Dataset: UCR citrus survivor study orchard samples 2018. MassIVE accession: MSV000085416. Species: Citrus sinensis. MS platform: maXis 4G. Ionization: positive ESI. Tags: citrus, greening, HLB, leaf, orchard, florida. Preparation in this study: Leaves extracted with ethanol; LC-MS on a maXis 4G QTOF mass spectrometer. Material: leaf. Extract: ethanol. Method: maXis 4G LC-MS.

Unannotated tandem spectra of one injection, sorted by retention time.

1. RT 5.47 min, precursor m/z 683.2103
++++, over 70%: 455.1316
++, 10 to 30%: 425.0840, 440.1089, 456.1364
+, up to 10%: 426.0865, 441.1129, 457.1383

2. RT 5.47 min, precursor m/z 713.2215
++++, over 70%: 455.1311
++, 10 to 30%: 425.0844, 440.1096, 456.1360
+, up to 10%: 229.0877, 383.1465, 426.0875, 457.1349, 473.1418

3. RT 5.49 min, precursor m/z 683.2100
++++, over 70%: 455.1344
++, 10 to 30%: 425.0823, 440.1089, 456.1348
+, up to 10%: 189.0529, 229.0858, 329.1389, 354.1010, 383.1459, 426.0895, 427.1090, 441.1104, 457.1272

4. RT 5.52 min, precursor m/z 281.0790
++++, over 70%: 281.0813
++, 10 to 30%: 153.0479, 195.0691, 203.1740, 258.0590, 270.0853
+, up to 10%: 149.1360, 175.0383, 189.0571, 196.1178, 199.0652, 256.0223, 264.1319, 275.0788

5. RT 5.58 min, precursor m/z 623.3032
++++, over 70%: 323.1469
+++, 30 to 70%: 381.0942
++, 10 to 30%: 324.1499, 397.0883
+, up to 10%: 325.1530, 359.1125, 382.0973, 395.1126, 456.0650

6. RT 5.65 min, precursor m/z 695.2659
++++, over 70%: 323.1460
+++, 30 to 70%: 395.1104
++, 10 to 30%: 324.1502, 365.0627, 396.1140
+, up to 10%: 325.1510, 366.0658, 380.0846, 397.1147, 578.1561

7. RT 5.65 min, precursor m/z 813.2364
++++, over 70%: 395.1093
++, 10 to 30%: 365.0620, 396.1117, 441.1132
+, up to 10%: 366.0664, 373.1319, 380.0854, 381.0852, 397.1193

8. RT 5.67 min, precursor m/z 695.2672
++++, over 70%: 323.1463
+++, 30 to 70%: 395.1098
++, 10 to 30%: 324.1492, 365.0623, 380.0858, 396.1155
+, up to 10%: 325.1543, 366.0626, 381.0882, 397.1193

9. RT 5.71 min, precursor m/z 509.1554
++++, over 70%: 281.0779
+++, 30 to 70%: 251.0673
++, 10 to 30%: 282.0803, 299.0887
+, up to 10%: 229.0478, 252.0715, 259.0945, 269.0807, 270.0842, 283.0849, 300.0925, 386.1079, 401.1115, 507.2540

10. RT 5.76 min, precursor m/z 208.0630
++++, over 70%: 185.0497
+++, 30 to 70%: 176.0419, 208.0627
++, 10 to 30%: 84.9602, 147.0195, 156.0390, 156.0837, 158.0298, 162.0262, 167.0478, 184.0603, 194.0538, 194.0984, 196.0980

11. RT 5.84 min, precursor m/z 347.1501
++++, over 70%: 245.0821
+++, 30 to 70%: 227.0712, 329.1408
++, 10 to 30%: 85.0650, 175.0396, 246.0871, 330.1446
+, up to 10%: 176.0424, 189.0200, 199.0767, 203.0320, 203.0721, 217.0875, 228.0746

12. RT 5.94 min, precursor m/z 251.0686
++++, over 70%: 251.0655
+, up to 10%: 91.0550, 125.9883, 141.0249, 181.0939, 192.1468, 192.9926, 195.0666, 196.0460, 202.0096, 207.0862, 213.0110, 226.0333, 244.0391

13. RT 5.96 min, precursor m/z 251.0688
++++, over 70%: 251.0702
++, 10 to 30%: 93.0653, 124.9595, 137.0984, 146.0108, 159.1162, 180.0287, 192.9409, 195.0629, 201.0452, 202.8767, 203.0242, 227.0383, 244.0227

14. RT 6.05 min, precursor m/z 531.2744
++++, over 70%: 119.0860, 259.0971
+++, 30 to 70%: 288.0845
++, 10 to 30%: 133.0653, 217.0520, 260.1001, 263.1295, 399.1186, 416.1192, 531.2722
+, up to 10%: 135.0815, 205.0470, 273.0653, 287.0677

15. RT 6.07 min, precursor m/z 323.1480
++++, over 70%: 270.0756, 323.1472
+++, 30 to 70%: 281.0797
++, 10 to 30%: 255.0526
+, up to 10%: 227.0582, 256.0548, 259.0980, 282.0861, 285.1110, 290.0816, 299.0909

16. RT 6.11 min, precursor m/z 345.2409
++++, over 70%: 125.0577
+++, 30 to 70%: 81.0310, 243.1671, 244.1755, 343.2466, 345.2444
++, 10 to 30%: 149.0612, 222.2001, 261.1846, 295.0834, 328.2362, 343.0836, 343.1191, 343.2740

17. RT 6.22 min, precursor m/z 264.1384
++++, over 70%: 131.0484
++, 10 to 30%: 103.0558, 132.0508, 246.1223, 264.1418
+, up to 10%: 104.0574, 134.1003, 148.0315, 152.0627, 177.0535, 178.0577, 195.0532, 205.0749, 257.0642

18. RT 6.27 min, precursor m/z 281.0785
++++, over 70%: 281.0809
++, 10 to 30%: 81.0325, 81.0697
+, up to 10%: 85.1040, 103.9698, 137.0897, 139.0413, 147.1170, 179.0873, 199.0011, 200.9831, 240.1412, 252.0582, 258.0817

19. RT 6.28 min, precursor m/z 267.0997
++++, over 70%: 267.0972
++, 10 to 30%: 119.0890, 131.0896, 151.0220, 155.0887, 163.0775, 172.0791, 181.1300, 212.1014, 241.1441, 246.0647, 249.1812, 257.0811, 265.0851

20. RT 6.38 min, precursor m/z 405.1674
++++, over 70%: 179.0337
+++, 30 to 70%: 227.1445
++, 10 to 30%: 153.0171, 180.0414, 228.1458, 322.0590, 347.1062, 377.1530, 403.1412
+, up to 10%: 151.0398, 250.0484, 357.2791, 393.1086, 403.1978

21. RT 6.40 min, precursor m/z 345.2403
++++, over 70%: 243.1725, 345.2437
+++, 30 to 70%: 81.0305, 125.0566, 139.0747, 244.1807
++, 10 to 30%: 107.0867, 161.1336, 166.1008, 227.0719, 243.1231, 261.1957, 313.0619, 343.2233

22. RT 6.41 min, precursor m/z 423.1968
++++, over 70%: 423.1993
++, 10 to 30%: 219.0656
+, up to 10%: 149.0228, 165.0190, 210.0852, 213.0946, 223.0940, 237.0740, 349.1058, 367.1182, 369.1351, 382.0952, 405.1689, 406.1720

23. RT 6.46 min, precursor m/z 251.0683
++++, over 70%: 251.0690
++, 10 to 30%: 91.0564, 141.0222, 222.0709
+, up to 10%: 138.0587, 173.1298, 178.0636, 183.8507, 183.9717, 189.1055, 214.0565, 232.1407, 236.0774, 249.1863

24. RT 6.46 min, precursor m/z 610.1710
++++, over 70%: 610.1697
+++, 30 to 70%: 338.1038
++, 10 to 30%: 203.0335, 219.0658, 244.0624, 272.0568, 273.0626, 292.0988, 310.1094, 323.0905, 339.1140, 349.1386
+, up to 10%: 274.0725, 311.1123

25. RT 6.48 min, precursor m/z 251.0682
++++, over 70%: 251.0648
++, 10 to 30%: 152.9537, 247.1004
+, up to 10%: 82.9789, 85.0672, 93.0695, 113.0596, 151.0760, 151.1128, 193.0899, 202.0611, 223.0823, 234.1351, 239.1076

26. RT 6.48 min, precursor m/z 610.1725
++++, over 70%: 610.1719
+++, 30 to 70%: 244.0613, 272.0563, 273.0625, 338.1053
++, 10 to 30%: 203.0338, 218.0563, 219.0644, 274.0694, 310.1069, 323.0920, 339.1205, 349.1394
+, up to 10%: 217.0499

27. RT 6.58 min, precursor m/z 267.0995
++++, over 70%: 267.0993
+, up to 10%: 81.0335, 97.0943, 109.1019, 116.0644, 137.0999, 181.1208, 184.1078, 207.1036, 211.0647, 234.0611, 241.0394, 241.1419, 257.1517

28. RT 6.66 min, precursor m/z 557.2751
++++, over 70%: 367.1928
+++, 30 to 70%: 95.0496, 161.0587, 368.1962, 441.2103, 557.2804
++, 10 to 30%: 95.0140, 185.1353, 209.1294, 243.1770, 313.1416, 349.1817, 455.2074, 456.2110

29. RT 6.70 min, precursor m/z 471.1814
++++, over 70%: 189.0547, 471.1830
+++, 30 to 70%: 175.0382, 203.0696, 269.1140
++, 10 to 30%: 131.0494, 190.0581, 229.0858, 241.0878, 245.0825, 255.1061, 283.1385, 297.1494, 349.0711

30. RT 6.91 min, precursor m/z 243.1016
++++, over 70%: 189.0545, 243.1031
++, 10 to 30%: 131.0484, 159.0442, 175.0385, 187.0391, 201.0541
+, up to 10%: 161.0609, 173.0622, 177.0548, 185.0579, 190.0582, 213.0565, 215.0694

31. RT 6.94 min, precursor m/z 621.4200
++++, over 70%: 621.4204
++, 10 to 30%: 619.2508
+, up to 10%: 282.9772, 286.0699, 293.0502, 300.9950, 319.1929, 324.1227, 325.1271, 337.2041, 338.1081, 352.1154, 391.1761, 391.6805

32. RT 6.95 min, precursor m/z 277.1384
++++, over 70%: 277.1390
++, 10 to 30%: 131.0002, 149.0136, 156.0381, 275.1691
+, up to 10%: 107.0844, 109.0986, 121.0996, 183.0770, 189.0009, 191.0148, 201.0044, 217.0377, 273.0792

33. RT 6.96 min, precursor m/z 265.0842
++++, over 70%: 265.0844
++, 10 to 30%: 96.0856, 107.0701, 123.0407, 130.9980, 134.0638, 135.0475, 138.9683, 159.0342, 165.0727, 170.0446, 177.0130, 218.0774, 234.1480

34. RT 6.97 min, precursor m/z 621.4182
++++, over 70%: 621.4177
++, 10 to 30%: 257.0807, 313.1443
+, up to 10%: 175.0134, 201.0905, 211.0777, 215.0353, 215.0731, 258.0885, 300.0851, 310.1903, 314.1497, 433.1148, 619.2393

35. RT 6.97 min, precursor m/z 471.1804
++++, over 70%: 189.0539, 236.1486, 471.1832
+++, 30 to 70%: 175.0383
++, 10 to 30%: 131.0493, 159.0453, 190.0581, 203.0704, 229.0871, 241.0874, 255.1032, 269.1195, 454.3571, 469.3301

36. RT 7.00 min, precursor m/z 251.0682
++++, over 70%: 251.0684
++, 10 to 30%: 81.0661, 195.0680
+, up to 10%: 113.0664, 178.0611, 181.0181, 186.0547, 215.0236, 216.0508, 216.2228, 234.1221, 234.1494, 236.0304, 249.0588

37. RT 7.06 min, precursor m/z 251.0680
++++, over 70%: 251.0682
++, 10 to 30%: 195.0616
+, up to 10%: 105.0279, 107.0874, 109.1003, 123.0423, 150.0906, 158.9749, 183.0832, 201.0589, 217.1948, 223.0646, 233.9646, 239.1286

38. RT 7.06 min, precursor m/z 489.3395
++++, over 70%: 489.3392
++, 10 to 30%: 259.0956, 265.0844
+, up to 10%: 213.0547, 227.0701, 229.0844, 243.0970, 244.0583, 251.0724, 272.0603, 395.1224, 471.1811, 486.3282, 487.3413

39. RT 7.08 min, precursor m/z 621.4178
++++, over 70%: 621.4174
+++, 30 to 70%: 380.0770
+, up to 10%: 228.0574, 286.0706, 287.0775, 339.1255, 360.1766, 361.2340, 381.0820, 382.0786, 481.2185, 610.2382, 619.3140, 619.4065

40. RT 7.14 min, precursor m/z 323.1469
++++, over 70%: 323.1451
++, 10 to 30%: 133.1048, 281.0798, 282.0785, 294.0744
+, up to 10%: 161.1145, 211.0748, 219.1756, 229.0812, 241.0528, 255.0665, 267.0606, 299.0937, 321.2419

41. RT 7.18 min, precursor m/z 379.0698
++++, over 70%: 216.0077
+++, 30 to 70%: 186.0538, 218.0036, 313.1425
++, 10 to 30%: 97.1011, 109.1020, 133.1001, 134.0586, 159.0816, 199.0761, 217.0124, 239.1490, 295.1543, 363.2732

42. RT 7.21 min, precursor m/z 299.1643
++++, over 70%: 187.0396, 299.1668
+++, 30 to 70%: 243.0997
++, 10 to 30%: 97.0646, 159.0413, 163.0724, 175.0374, 241.1442
+, up to 10%: 162.0539, 173.0606, 181.1228, 209.1200, 224.1137, 230.1192

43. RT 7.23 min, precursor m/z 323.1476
++++, over 70%: 323.1483
++, 10 to 30%: 281.0816, 282.0840
+, up to 10%: 121.0633, 205.1246, 245.0765, 255.0641, 275.0614, 281.0346, 285.1659, 290.0827, 297.1130, 299.0951, 300.0945

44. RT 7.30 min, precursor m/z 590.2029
++++, over 70%: 590.2042
+++, 30 to 70%: 324.1238
++, 10 to 30%: 294.0761
+, up to 10%: 268.0613, 295.0822, 306.1196, 308.0926, 310.0748, 310.1063, 325.1280, 338.1032, 345.2411, 349.1428, 544.1574

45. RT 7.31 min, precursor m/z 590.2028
++++, over 70%: 590.2021
+++, 30 to 70%: 324.1235
+, up to 10%: 167.0687, 265.0766, 268.0582, 280.0546, 294.0755, 310.1079, 325.1268, 338.1021, 339.1062, 345.2459, 349.1461, 469.3354

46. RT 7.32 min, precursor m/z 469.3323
++++, over 70%: 229.0861, 451.3168, 469.3351
+++, 30 to 70%: 147.1170, 189.0555, 201.1638, 363.2696, 368.1837, 381.2769, 405.1270, 433.3068, 452.3265
++, 10 to 30%: 107.0833, 243.1035

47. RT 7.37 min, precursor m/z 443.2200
++++, over 70%: 443.2189
++, 10 to 30%: 425.2110, 426.2147
+, up to 10%: 95.0854, 177.0506, 183.0417, 197.0780, 261.1725, 277.9531, 281.1111, 321.2296, 345.3810, 404.2042, 441.1215

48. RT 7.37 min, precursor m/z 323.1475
++++, over 70%: 323.1483
++, 10 to 30%: 281.0764, 282.0820, 294.0745, 297.1148
+, up to 10%: 128.0627, 131.0539, 137.0583, 161.1348, 207.0954, 295.0747, 299.0945, 321.1405, 321.2372

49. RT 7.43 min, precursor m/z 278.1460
++++, over 70%: 278.1465
++, 10 to 30%: 131.0011, 133.1044, 149.0135, 156.0338, 275.0786
+, up to 10%: 81.0709, 95.0841, 128.0228, 158.0345, 221.2270, 229.0953, 257.1215, 266.0753

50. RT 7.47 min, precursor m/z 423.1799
++++, over 70%: 219.0642, 423.1805
++, 10 to 30%: 220.0687
+, up to 10%: 123.0794, 135.0782, 153.0193, 177.0177, 179.1436, 231.1025, 256.1429, 331.2637, 349.2748, 421.1598, 421.2363

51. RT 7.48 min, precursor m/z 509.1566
++++, over 70%: 281.0795
+++, 30 to 70%: 251.0666, 265.0840
++, 10 to 30%: 255.2295, 269.0815, 282.0870, 285.1131, 299.0847, 313.1439, 313.2924, 507.2777, 509.1504
+, up to 10%: 107.0899, 506.2296

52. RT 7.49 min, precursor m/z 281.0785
++++, over 70%: 281.0803
++, 10 to 30%: 133.0975, 148.0248, 175.0501, 229.0469, 241.1509, 242.1558, 248.1631, 258.0777, 262.0373, 268.0906, 271.1285, 279.1580
+, up to 10%: 259.0981

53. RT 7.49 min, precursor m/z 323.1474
++++, over 70%: 323.1473
+++, 30 to 70%: 281.0788
++, 10 to 30%: 241.0491, 282.0793, 299.0933
+, up to 10%: 145.1049, 159.1179, 218.0819, 227.0661, 229.0839, 239.0692, 268.0640, 294.0761, 297.1149

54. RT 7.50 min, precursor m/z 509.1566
++++, over 70%: 251.0698, 281.0798
+++, 30 to 70%: 255.2324, 312.2902
++, 10 to 30%: 123.1156, 229.0842, 257.0834, 265.0865, 266.1515, 269.0781, 282.0821, 299.0882, 313.1440, 507.2776

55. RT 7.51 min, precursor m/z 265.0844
++++, over 70%: 165.1022
+++, 30 to 70%: 265.0856
++, 10 to 30%: 120.0873, 137.1045, 187.0791, 218.0680
+, up to 10%: 134.0617, 147.1180, 164.9198, 180.0825, 189.0633, 195.1806, 200.0621, 212.9578

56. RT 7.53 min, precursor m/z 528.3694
++++, over 70%: 528.3685
++, 10 to 30%: 508.2495
+, up to 10%: 123.1171, 181.0879, 249.1383, 253.1910, 271.0579, 282.0844, 311.2430, 433.3129, 439.2137, 451.3152, 526.1998, 526.3376

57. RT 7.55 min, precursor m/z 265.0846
++++, over 70%: 165.1027, 265.0850
++, 10 to 30%: 134.0641, 137.1052, 177.0487, 213.0477
+, up to 10%: 85.0634, 110.9765, 139.0746, 195.1044, 216.9820, 218.0698, 219.1110, 247.2432

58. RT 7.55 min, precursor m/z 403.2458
++++, over 70%: 403.2480
+++, 30 to 70%: 153.0175, 333.1127, 351.1207
++, 10 to 30%: 248.0856, 401.2677
+, up to 10%: 125.0558, 173.0934, 179.0335, 189.0537, 245.0917, 325.2133, 335.1296, 343.2167

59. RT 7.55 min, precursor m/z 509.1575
++++, over 70%: 281.0782
+++, 30 to 70%: 251.0694
++, 10 to 30%: 176.9912, 265.0856, 266.0945, 282.0830, 299.0887, 313.1456, 339.3052, 507.2374
+, up to 10%: 233.1255, 264.1477, 300.0839, 485.1813

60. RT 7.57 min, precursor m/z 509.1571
++++, over 70%: 281.0809
+++, 30 to 70%: 251.0695, 265.0838, 339.2896
++, 10 to 30%: 83.0843, 223.0622, 264.1364, 266.0959, 282.0862, 299.0886, 340.2914, 341.2935, 357.1339, 489.3006

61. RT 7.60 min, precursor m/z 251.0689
++++, over 70%: 251.0667
++, 10 to 30%: 164.9677, 195.0655, 219.0740
+, up to 10%: 83.0830, 84.9627, 86.0574, 95.0858, 112.9939, 147.1806, 181.0178, 182.9714, 218.9958, 219.1146

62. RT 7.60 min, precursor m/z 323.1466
++++, over 70%: 323.1487
+++, 30 to 70%: 281.0812
+, up to 10%: 155.0129, 155.1108, 163.1467, 185.1363, 213.0554, 229.0557, 238.1302, 271.1007, 273.1479, 297.1140, 314.0674, 321.1489

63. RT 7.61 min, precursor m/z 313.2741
++++, over 70%: 244.1337, 313.2784
+++, 30 to 70%: 188.0689, 215.0316
++, 10 to 30%: 176.0623, 183.0741, 185.0568, 201.0528, 243.0591, 245.1396, 264.0790, 288.0888, 304.0658, 311.2625

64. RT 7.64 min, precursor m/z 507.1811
++++, over 70%: 265.0841
+++, 30 to 70%: 507.1806
++, 10 to 30%: 251.0703, 264.1009, 266.0869, 266.1538, 281.0807
+, up to 10%: 181.0843, 187.0772, 238.1599, 267.0881, 267.1569, 299.0918, 313.1462

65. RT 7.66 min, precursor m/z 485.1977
++++, over 70%: 189.0548, 242.1168, 377.1040
+++, 30 to 70%: 485.2006
++, 10 to 30%: 131.0486, 175.0387, 190.0577, 203.0675, 229.0842, 243.1142, 259.0949, 283.1348, 309.1520, 378.1054

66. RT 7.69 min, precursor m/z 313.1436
++++, over 70%: 313.1447
++, 10 to 30%: 203.0340, 215.0346, 257.0821, 271.0919, 277.9810, 300.0272
+, up to 10%: 123.0428, 147.0751, 153.0958, 242.0615, 279.0857, 285.1482, 311.2848

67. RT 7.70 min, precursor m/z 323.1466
++++, over 70%: 271.0811, 323.1474
++, 10 to 30%: 281.0799, 297.1101
+, up to 10%: 185.0615, 211.0760, 239.0698, 262.0757, 267.0715, 280.0904, 282.0852, 289.0968, 299.0927, 309.1276

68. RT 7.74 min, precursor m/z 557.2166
++++, over 70%: 245.0825, 313.1431, 501.1513
+++, 30 to 70%: 189.0536, 257.0828, 311.1241, 314.1524, 489.1545, 502.1562, 505.4319, 557.2178
++, 10 to 30%: 246.0907, 259.0982, 483.1536

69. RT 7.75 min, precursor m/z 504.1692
++++, over 70%: 265.0836
++, 10 to 30%: 189.0544, 485.1970
+, up to 10%: 131.0479, 190.0585, 203.0699, 229.0850, 255.1016, 262.0758, 266.0869, 271.0815, 283.1341, 486.1987, 504.1677

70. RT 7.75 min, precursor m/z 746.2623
++++, over 70%: 504.1695, 507.1793
+++, 30 to 70%: 262.0739, 271.0795, 383.1211, 392.1280, 504.6718
++, 10 to 30%: 263.0757, 265.0843, 280.0868, 505.1710, 505.6693, 508.1826, 746.2687

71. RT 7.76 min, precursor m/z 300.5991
++++, over 70%: 289.0901
+++, 30 to 70%: 262.0754
++, 10 to 30%: 175.0392, 201.1673, 271.0824, 280.0908
+, up to 10%: 107.0840, 163.0785, 182.0700, 217.0128, 225.0940, 231.1032, 243.1018, 298.0997

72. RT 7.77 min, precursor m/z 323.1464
++++, over 70%: 289.0905, 323.1465
+++, 30 to 70%: 281.0788
++, 10 to 30%: 239.0699, 262.0728, 271.0813, 280.0837, 290.0985
+, up to 10%: 240.0488, 258.1640, 270.0782, 291.0637, 294.0759, 311.0616

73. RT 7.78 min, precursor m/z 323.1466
++++, over 70%: 323.1461
+++, 30 to 70%: 281.0760, 289.0916
+, up to 10%: 159.0346, 197.0950, 201.0560, 219.1684, 243.0994, 255.0651, 271.0941, 280.0891, 282.0777, 290.0811, 301.0955

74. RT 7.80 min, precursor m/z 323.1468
++++, over 70%: 323.1480
+++, 30 to 70%: 281.0732
++, 10 to 30%: 282.0828
+, up to 10%: 158.0705, 159.0457, 183.1456, 213.0507, 249.1189, 259.0944, 271.0918, 280.9481, 290.0971, 321.1278, 321.1972

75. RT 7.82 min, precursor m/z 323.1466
++++, over 70%: 323.1456
+++, 30 to 70%: 281.0808
++, 10 to 30%: 282.0819, 299.0900
+, up to 10%: 128.0597, 139.0106, 147.0381, 227.0756, 241.2017, 253.0941, 254.8919, 271.1113, 295.0822, 302.1151

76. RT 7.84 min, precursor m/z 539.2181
++++, over 70%: 272.0553
+++, 30 to 70%: 244.0603
++, 10 to 30%: 250.1613, 252.1741, 273.0607, 539.2162
+, up to 10%: 201.0435, 234.1247, 245.0619, 258.0795, 274.0710, 281.0784, 521.2103, 523.2216

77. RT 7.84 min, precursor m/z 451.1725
++++, over 70%: 451.1740
++, 10 to 30%: 163.1498
+, up to 10%: 121.0268, 151.0751, 159.0311, 177.0916, 189.0568, 199.0633, 324.1614, 349.1017, 379.2198, 380.2203, 429.1248, 433.3021

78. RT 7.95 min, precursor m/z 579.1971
++++, over 70%: 349.1416, 579.1951
+++, 30 to 70%: 335.1274, 350.1441
++, 10 to 30%: 116.0698, 336.1314, 577.2339
+, up to 10%: 81.0703, 229.0825, 239.0702, 267.0620, 272.0544, 334.1202, 502.2324

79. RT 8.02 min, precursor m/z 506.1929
++++, over 70%: 506.1943
+++, 30 to 70%: 265.0826
+, up to 10%: 124.9346, 170.9837, 203.0800, 224.1517, 264.1001, 266.0917, 266.1522, 267.1577, 281.0834, 285.1072, 389.1304, 503.3421

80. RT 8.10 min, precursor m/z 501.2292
++++, over 70%: 259.0994, 501.2283
+++, 30 to 70%: 337.2006, 499.3378
++, 10 to 30%: 193.0006, 200.9839, 201.0783, 251.1419, 319.1974, 378.2711, 385.1181, 388.1183, 433.1982, 438.1970

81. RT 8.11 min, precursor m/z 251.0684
++++, over 70%: 251.0684
+++, 30 to 70%: 136.9330
++, 10 to 30%: 120.0414, 146.0244, 182.9728, 197.0501, 229.8746, 235.1339
+, up to 10%: 75.9008, 118.9250, 201.9857, 244.8867, 246.9870, 248.0499

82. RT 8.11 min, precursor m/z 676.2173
++++, over 70%: 676.2186
++, 10 to 30%: 338.1027, 349.1446, 376.1564, 404.1539
+, up to 10%: 219.0704, 283.0464, 308.0547, 310.1093, 322.0703, 323.0746, 339.1078, 362.1444, 405.1476

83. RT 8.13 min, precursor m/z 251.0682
++++, over 70%: 251.0699
++, 10 to 30%: 136.9284
+, up to 10%: 81.0694, 110.1012, 154.0622, 163.1474, 164.0947, 171.0225, 173.0179, 193.0828, 202.9703, 215.1819, 235.1424, 239.0006

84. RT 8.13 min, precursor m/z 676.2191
++++, over 70%: 676.2191
+++, 30 to 70%: 346.2729
++, 10 to 30%: 229.0835, 338.0989, 347.2713, 349.1373, 376.1545, 377.1579, 404.1491, 417.2596
+, up to 10%: 130.0856, 259.0984, 283.0489, 339.1101

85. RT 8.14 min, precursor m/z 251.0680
++++, over 70%: 251.0703
++, 10 to 30%: 110.0047, 136.9324, 160.0324, 164.9630, 195.0598, 210.0702, 218.1163
+, up to 10%: 95.0874, 118.9194, 137.0161, 153.0934, 193.0846, 230.1125

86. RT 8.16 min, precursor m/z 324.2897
++++, over 70%: 324.2873
+++, 30 to 70%: 239.0678, 241.0514, 271.0937, 285.1106, 297.1102, 307.2649
++, 10 to 30%: 81.0690, 95.0843, 155.0875, 211.0731, 213.0538, 217.0517, 259.0948

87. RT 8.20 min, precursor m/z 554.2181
++++, over 70%: 554.2180
++, 10 to 30%: 310.1071, 338.1030
+, up to 10%: 242.0460, 254.0443, 280.0612, 296.0897, 311.1123, 322.1102, 327.1622, 336.1280, 339.1037, 536.2131, 537.2170

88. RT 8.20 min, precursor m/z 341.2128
++++, over 70%: 341.2139
++, 10 to 30%: 123.0406
+, up to 10%: 84.9603, 95.0828, 121.0991, 123.1170, 198.0614, 243.0646, 284.0580, 286.0687, 301.1425, 307.0875, 318.2169, 339.2781

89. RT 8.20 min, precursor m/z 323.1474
++++, over 70%: 281.0794, 323.1474
++, 10 to 30%: 185.0590, 213.0535, 241.0447, 259.0958, 271.0945, 297.1173, 299.0920, 321.2396
+, up to 10%: 125.0607, 175.1153, 235.1342, 321.1385

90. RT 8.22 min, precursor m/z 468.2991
++++, over 70%: 468.2985
++, 10 to 30%: 149.0961, 465.7914, 466.2957
+, up to 10%: 127.0150, 133.1005, 175.0363, 191.1766, 227.0753, 243.1027, 337.2750, 339.2834, 361.6860, 466.3382

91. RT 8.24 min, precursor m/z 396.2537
++++, over 70%: 166.0504
+++, 30 to 70%: 121.0282, 396.2557
++, 10 to 30%: 150.0544, 161.1303, 328.1925
+, up to 10%: 93.0709, 107.0862, 135.1219, 167.0546, 206.1552, 234.1180, 296.1796, 329.1951
